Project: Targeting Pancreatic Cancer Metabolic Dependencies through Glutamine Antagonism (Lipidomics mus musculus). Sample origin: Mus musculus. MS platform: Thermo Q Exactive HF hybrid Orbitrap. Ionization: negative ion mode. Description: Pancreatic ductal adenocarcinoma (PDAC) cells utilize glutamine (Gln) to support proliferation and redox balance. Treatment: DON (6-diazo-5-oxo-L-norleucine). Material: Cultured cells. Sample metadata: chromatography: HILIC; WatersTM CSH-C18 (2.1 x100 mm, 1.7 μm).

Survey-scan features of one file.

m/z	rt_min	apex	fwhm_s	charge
463.012	14.47	8.4e3	9	-
850.519	14.49	4.6e4	6	-
649.505	14.49	3.6e4	5	-
840.491	14.49	3.2e4	6	-
867.510	14.49	2.7e4	6	-
509.352	14.49	2.6e4	58	-
932.523	14.49	2.5e4	6	-
946.538	14.49	2.4e4	7	-
739.548	14.49	2.2e4	7	-
843.465	14.49	2.1e4	8	-
466.302	14.49	1.2e4	35	-
798.528	14.49	1.0e4	10	-
515.257	14.49	9.2e3	9	-
405.267	14.49	8.9e3	14	-
857.557	14.49	8.8e3	8	-
681.531	14.49	8.3e3	11	-
773.534	14.49	7.7e3	7	-
756.554	14.52	5.9e4	7	1
835.522	14.52	5.8e4	4	1
858.563	14.52	4.9e4	7	-
914.550	14.52	3.9e4	6	-
808.503	14.52	3.6e4	6	-
856.609	14.52	3.5e4	6	-
645.531	14.52	2.1e4	17	-
382.377	14.52	1.6e4	27	-
844.550	14.52	1.2e4	10	-
797.593	14.52	1.1e4	31	-
663.569	14.52	8.8e3	23	-
801.603	14.52	8.8e3	27	-
682.511	14.52	7.7e3	8	-
811.522	14.54	4.4e4	11	1
784.504	14.54	4.0e4	6	-
794.532	14.54	3.3e4	6	-
789.542	14.54	2.6e4	8	-
876.536	14.54	1.8e4	8	-
687.533	14.54	1.2e4	8	-
663.522	14.54	1.0e4	10	-
893.526	14.54	1.0e4	9	-
676.527	14.57	3.7e4	7	-
890.551	14.57	3.5e4	6	-
